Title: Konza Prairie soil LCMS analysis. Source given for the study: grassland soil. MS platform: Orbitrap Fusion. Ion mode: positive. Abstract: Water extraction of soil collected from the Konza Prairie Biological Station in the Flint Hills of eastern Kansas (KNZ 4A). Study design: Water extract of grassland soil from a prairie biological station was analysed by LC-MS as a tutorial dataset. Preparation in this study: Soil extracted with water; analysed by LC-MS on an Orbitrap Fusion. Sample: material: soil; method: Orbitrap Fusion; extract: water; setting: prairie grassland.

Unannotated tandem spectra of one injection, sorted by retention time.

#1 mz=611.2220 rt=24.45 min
m/z 153.091  100, 356.006  68, 355.017  64, 239.037  53, 299.038  48, 286.089  46, 135.105  38, 285.138  25, 154.003  25, 222.106  23, 148.940  21, 345.170  19, 56.895  19, 302.838  18.

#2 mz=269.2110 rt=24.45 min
m/z 152.998  100, 95.036  88, 237.011  75, 121.014  74, 133.074  73, 149.077  73, 223.029  72, 56.891  72, 108.893  71, 251.139  71, 80.946  70, 152.056  67, 68.904  59, 125.117  55.

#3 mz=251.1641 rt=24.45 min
m/z 123.003  100, 251.162  80, 147.115  49, 218.972  42, 159.049  39, 133.059  33, 173.083  31, 134.969  30, 191.013  26, 144.973  26, 95.059  24, 187.190  24, 121.099  23, 175.148  23.

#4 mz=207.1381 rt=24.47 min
m/z 136.967  100, 149.095  83, 70.974  48, 108.941  37, 123.083  32, 119.003  23, 147.010  22, 105.036  21, 94.924  20, 121.066  20, 122.028  15, 80.923  14, 107.057  14, 161.094  13.

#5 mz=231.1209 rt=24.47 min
m/z 185.016  100, 158.991  55, 203.157  35, 138.025  35, 130.022  35, 172.063  33, 171.061  25, 108.962  23, 150.091  23, 198.986  22, 139.041  21, 166.929  21, 129.038  20, 140.988  19.

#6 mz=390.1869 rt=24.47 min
m/z 215.171  100, 197.090  89, 147.985  49, 86.078  33, 284.869  32, 101.932  25, 129.116  23, 355.116  22, 83.990  18, 130.006  17, 373.240  14, 281.175  12, 146.962  11, 87.921  10.

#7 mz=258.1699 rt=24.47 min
m/z 181.020  100, 68.971  12, 56.894  5, 223.052  5, 152.986  4, 163.010  3, 197.998  3.

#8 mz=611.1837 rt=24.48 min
m/z 152.984  100, 355.046  83, 356.197  78, 134.968  72, 221.024  54, 284.915  51, 238.971  50, 285.985  39, 153.884  32, 299.933  27, 96.995  26, 222.047  25, 135.885  24, 91.022  21.

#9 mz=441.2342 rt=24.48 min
m/z 328.104  100, 231.052  65, 183.017  53, 213.166  32, 229.268  25, 115.942  19, 211.046  18, 342.066  13, 185.214  13, 126.018  12, 97.931  12, 169.198  11, 119.948  10, 322.952  10.

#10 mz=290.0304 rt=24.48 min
m/z 287.991  100, 269.964  29, 123.067  16, 94.999  9, 56.918  7, 159.028  7, 131.133  7, 96.961  6, 109.084  6, 183.964  6, 160.086  5, 172.870  5, 230.083  5, 110.993  5.

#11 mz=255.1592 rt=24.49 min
m/z 225.003  100, 123.035  43, 222.987  28, 137.078  26, 195.005  23, 94.926  22, 190.893  21, 121.061  17, 149.033  15, 179.041  15, 111.063  14, 109.004  14, 97.029  14, 227.044  14.

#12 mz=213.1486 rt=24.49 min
m/z 84.896  100, 136.989  73, 109.004  67, 121.005  30, 149.049  29, 111.065  26, 107.013  26, 134.957  22, 95.037  19, 153.030  16, 97.016  16, 68.997  15, 93.015  14, 166.980  13.

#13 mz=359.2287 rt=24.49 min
m/z 172.019  100, 154.022  58, 257.005  48, 216.076  24, 189.072  20, 85.931  18, 326.964  17, 313.011  17, 342.304  16, 295.111  12, 256.043  10, 171.009  9, 250.806  9, 153.069  9.

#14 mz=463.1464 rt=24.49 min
m/z 359.914  100, 342.114  71, 359.019  69, 149.026  17, 341.166  17, 91.015  15, 72.956  14, 225.180  11, 326.136  11, 186.981  11, 225.996  10, 170.870  10, 245.283  10, 166.976  8.

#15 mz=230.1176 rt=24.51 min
m/z 137.011  100, 184.086  71, 157.905  43, 129.059  42, 109.019  41, 149.082  40, 121.125  36, 195.081  33, 177.026  25, 202.093  22, 171.106  21, 173.080  17, 111.100  15, 151.992  13.

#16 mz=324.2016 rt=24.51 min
m/z 130.917  100, 96.967  86, 95.083  83, 99.011  50, 113.033  48, 101.003  40, 123.044  35, 289.144  23, 84.979  19, 68.948  19, 78.900  19, 137.046  18, 111.128  18, 221.054  17.

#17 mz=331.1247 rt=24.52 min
m/z 236.088  100, 271.089  44, 235.030  37, 226.041  32, 272.052  20, 99.074  14, 254.149  13, 313.136  12, 90.973  12, 268.204  11, 259.966  11, 70.030  10, 207.996  9, 148.967  9.

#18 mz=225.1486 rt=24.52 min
m/z 151.015  100, 149.064  48, 147.120  38, 107.033  37, 118.973  35, 160.947  34, 165.096  34, 132.997  33, 207.061  31, 94.945  31, 123.154  29, 109.078  27, 179.028  25, 121.038  23.

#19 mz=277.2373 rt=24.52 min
m/z 68.939  100, 81.087  39, 94.944  15, 155.019  12, 156.967  12, 203.037  11, 99.068  10, 245.146  10, 133.034  9, 226.977  7, 132.038  7, 259.212  7, 217.023  6, 172.881  6.

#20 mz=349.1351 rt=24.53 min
m/z 175.113  100, 158.109  14, 235.930  14, 116.090  13, 299.977  10, 149.022  10, 284.949  9, 129.943  8, 59.893  8, 135.908  8, 317.177  8, 185.843  7, 69.966  7, 215.243  6.

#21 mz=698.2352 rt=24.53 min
m/z 140.993  100, 144.916  63, 84.877  43, 163.012  33, 420.058  16, 144.159  14, 109.012  13, 452.881  9, 303.118  9, 159.024  9, 96.901  8, 185.962  7, 102.969  7, 405.882  7.

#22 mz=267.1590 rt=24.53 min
m/z 150.924  100, 149.975  69, 118.991  48, 122.988  45, 108.963  35, 209.022  34, 94.978  26, 207.031  25, 248.984  25, 235.060  25, 149.045  23, 121.049  20, 161.058  19, 145.160  19.

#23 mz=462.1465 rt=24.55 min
m/z 358.847  100, 341.013  49, 90.860  14, 148.938  12, 225.016  10, 73.000  8, 167.055  7, 223.040  6, 324.907  6, 342.994  4, 372.992  4.

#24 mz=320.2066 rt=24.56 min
m/z 113.021  100, 98.995  50, 97.030  33, 123.055  31, 127.017  24, 115.057  23, 165.032  16, 100.926  16, 56.993  16, 302.159  15, 121.122  15, 149.012  14, 111.084  14, 139.047  14.

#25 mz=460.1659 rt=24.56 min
m/z 101.038  100, 126.944  70, 145.008  57, 244.969  48, 97.017  35, 119.049  29, 164.970  20, 186.228  20, 226.983  17, 278.998  13, 114.993  12, 248.092  12, 199.099  11, 136.043  11.

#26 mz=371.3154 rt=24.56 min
m/z 128.975  100, 101.033  86, 111.003  77, 146.938  56, 268.204  22, 325.163  18, 97.006  14, 82.910  14, 285.099  14, 250.744  13, 339.040  11, 353.065  11, 218.093  10, 175.016  10.

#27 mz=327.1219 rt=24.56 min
m/z 125.927  100, 197.106  89, 309.073  34, 167.885  20, 99.022  20, 179.923  16, 206.982  13, 183.983  12, 232.955  8, 153.007  7, 149.898  7, 251.012  6, 124.100  5, 174.910  4.

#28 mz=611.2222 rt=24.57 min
m/z 284.991  100, 153.027  96, 356.029  85, 285.978  65, 135.004  54, 221.098  45, 355.086  36, 299.039  36, 153.819  22, 140.885  19, 243.998  19, 149.019  19, 135.953  18, 90.944  17.

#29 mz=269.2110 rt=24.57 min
m/z 57.005  100, 152.925  91, 222.967  76, 109.071  71, 135.002  69, 132.987  63, 113.050  59, 85.003  56, 94.980  54, 191.063  50, 82.903  49, 205.066  46, 149.148  43, 123.089  41.

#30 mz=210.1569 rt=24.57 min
m/z 164.103  100, 122.002  72, 149.941  66, 192.012  63, 177.994  61, 125.982  47, 109.873  45, 193.138  44, 123.061  37, 124.125  34, 120.968  33, 180.031  32, 145.970  28, 150.863  23.

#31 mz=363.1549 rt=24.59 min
m/z 164.898  100, 135.982  84, 182.026  36, 146.965  12, 123.082  12, 119.036  7.

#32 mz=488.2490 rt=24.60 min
m/z 181.948  100, 164.862  78, 136.024  41, 123.083  7, 181.232  6, 99.031  6, 96.983  5, 147.021  5, 101.075  4, 213.132  4.

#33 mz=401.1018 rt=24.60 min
m/z 237.924  100, 193.995  41, 255.840  23, 220.060  14, 237.259  10, 136.088  9, 211.998  7, 252.065  7, 182.816  6, 383.134  4, 165.043  4, 258.807  4, 140.987  4, 119.124  4.

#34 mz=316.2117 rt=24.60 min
m/z 102.019  100, 123.072  34, 80.991  8, 194.024  6, 237.895  5, 115.034  4, 83.943  4, 128.059  4, 61.949  3.

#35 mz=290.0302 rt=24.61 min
m/z 287.952  100, 269.966  43, 99.012  21, 97.019  17, 95.030  14, 276.077  9, 101.046  8, 123.085  8, 109.096  8, 230.017  7, 209.192  7, 243.952  7, 190.969  6, 167.108  6.

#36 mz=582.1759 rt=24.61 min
m/z 401.044  100, 237.993  58, 255.915  21, 356.070  10, 135.981  5, 182.044  5, 383.004  5, 252.005  5, 219.985  4, 194.024  4, 164.972  4, 401.922  3, 383.982  3.

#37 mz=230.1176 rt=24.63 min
m/z 137.076  100, 149.013  60, 120.981  48, 195.008  41, 177.115  34, 111.132  21, 158.020  20, 184.032  20, 129.007  16, 167.080  14, 118.964  13, 135.025  13, 153.031  12, 202.115  11.

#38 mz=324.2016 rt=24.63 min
m/z 130.965  100, 96.959  68, 95.063  58, 100.923  36, 98.966  34, 123.027  33, 111.023  29, 112.985  21, 136.973  21, 56.944  16, 58.919  15, 200.907  12, 72.919  11, 306.186  9.

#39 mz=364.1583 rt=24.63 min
m/z 136.045  100, 165.002  99, 136.941  83, 165.957  82, 182.029  41, 183.005  38, 123.056  15, 146.959  12, 147.964  11, 124.024  10, 119.005  7, 120.009  6, 332.255  5, 238.112  4.

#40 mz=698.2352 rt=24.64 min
m/z 144.903  100, 140.999  69, 84.991  49, 127.033  40, 162.919  28, 144.181  12, 158.995  11, 84.095  10, 164.953  9, 302.063  9, 189.110  9, 203.985  9, 340.899  9, 454.052  8.

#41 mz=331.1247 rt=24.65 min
m/z 236.090  100, 270.961  54, 98.886  33, 235.071  31, 271.950  26, 149.976  23, 226.995  19, 240.946  16, 313.145  14, 296.044  13, 137.183  11, 268.128  11, 187.952  11, 90.994  10.

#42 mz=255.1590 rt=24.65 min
m/z 225.002  100, 122.955  57, 109.026  45, 95.057  44, 223.050  38, 135.023  33, 139.034  30, 195.049  30, 96.969  29, 137.049  27, 151.906  25, 176.865  24, 237.139  23, 209.002  21.

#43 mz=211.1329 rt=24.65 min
m/z 150.985  100, 178.947  64, 122.997  44, 108.992  26, 105.012  25, 164.938  23, 146.958  23, 133.053  23, 119.057  20, 121.091  19, 94.986  17, 106.972  16, 137.036  16, 182.935  15.

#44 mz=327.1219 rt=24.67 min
m/z 125.954  100, 196.976  99, 167.977  25, 309.072  22, 179.950  15, 232.991  9, 184.006  9, 207.022  8, 149.914  6, 251.046  6, 131.025  5, 142.048  4, 152.950  3.

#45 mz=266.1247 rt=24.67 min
m/z 149.901  100, 194.002  42, 237.907  16, 191.931  13, 219.958  7, 212.035  6, 182.866  5, 252.022  4, 84.919  4, 220.884  4, 208.091  4.

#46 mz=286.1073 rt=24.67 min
m/z 223.028  100, 240.033  96, 119.143  23, 195.113  18, 82.955  10, 227.024  10, 199.059  8, 222.134  8, 210.978  8, 251.103  7, 147.131  7, 112.889  7, 194.163  7, 148.980  6.

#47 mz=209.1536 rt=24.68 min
m/z 149.122  100, 133.087  67, 106.970  67, 109.058  62, 121.047  48, 163.153  36, 92.917  35, 194.099  34, 95.109  33, 135.071  32, 139.057  30, 56.938  25, 111.043  24, 85.059  20.

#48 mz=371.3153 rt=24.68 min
m/z 129.056  100, 110.936  63, 101.071  58, 146.888  27, 268.111  21, 339.129  17, 336.072  17, 325.336  11, 117.103  11, 153.196  11, 285.006  11, 143.068  11, 307.130  10, 56.918  10.

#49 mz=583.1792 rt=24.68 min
m/z 237.911  100, 402.060  99, 401.071  63, 238.903  45, 255.904  20, 356.079  20, 252.077  13, 243.035  12, 164.831  9, 226.080  7, 259.108  7, 410.390  7, 384.086  6, 194.109  6.

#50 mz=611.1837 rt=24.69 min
m/z 284.948  100, 356.095  100, 355.070  62, 239.084  56, 285.990  51, 154.017  36, 298.997  36, 152.993  36, 135.008  29, 419.268  29, 91.019  25, 300.012  25, 72.980  24, 221.097  21.

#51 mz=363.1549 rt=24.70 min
m/z 164.927  100, 135.987  93, 182.005  40, 123.073  13, 147.022  13, 119.140  7.

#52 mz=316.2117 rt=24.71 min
m/z 101.939  100, 123.013  28, 80.985  6, 114.944  5, 128.066  4.

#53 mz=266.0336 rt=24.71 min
m/z 149.986  100, 193.941  54, 192.000  15, 237.901  14, 220.027  7, 211.913  7, 117.033  6, 182.837  5, 209.878  4, 200.938  4, 169.030  4, 256.082  3, 221.057  3, 251.946  3.

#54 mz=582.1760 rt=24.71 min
m/z 401.037  100, 237.831  67, 255.853  16, 219.983  14, 251.897  11, 165.006  8, 383.026  7, 384.138  6, 355.902  5, 182.036  5, 135.896  4, 193.955  4.

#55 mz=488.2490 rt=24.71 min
m/z 182.045  100, 164.944  77, 135.966  46, 122.980  10, 100.921  7, 147.003  5, 97.064  5, 99.032  5, 84.957  4, 131.031  4, 113.116  3.

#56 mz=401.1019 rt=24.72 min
m/z 237.887  100, 193.997  38, 256.028  17, 219.938  13, 252.016  11, 212.022  6, 165.081  5, 240.021  5, 211.235  3.

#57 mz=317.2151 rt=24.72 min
m/z 102.037  100, 103.091  59, 124.080  19, 123.018  16, 114.945  7, 81.097  5, 185.097  5, 128.054  4, 96.062  4, 81.948  4, 115.931  4, 129.022  3.

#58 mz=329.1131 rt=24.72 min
m/z 210.962  100, 268.987  82, 240.125  71, 98.937  40, 221.950  36, 240.986  29, 268.095  29, 250.971  28, 285.977  28, 127.886  23, 212.993  20, 212.077  16, 238.288  15, 122.941  14.

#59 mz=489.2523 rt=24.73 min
m/z 181.968  100, 165.020  83, 182.939  80, 135.986  54, 165.931  37, 136.911  34, 111.976  30, 123.106  12, 272.187  12, 171.125  11, 124.057  10, 242.091  10, 409.106  9, 231.108  8.

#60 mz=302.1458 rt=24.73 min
m/z 143.968  100, 116.015  41, 242.065  24, 188.053  17, 115.054  17, 87.948  15, 166.972  15, 123.029  14, 199.114  12, 224.041  12, 270.069  10, 165.163  9, 137.178  9, 237.989  9.
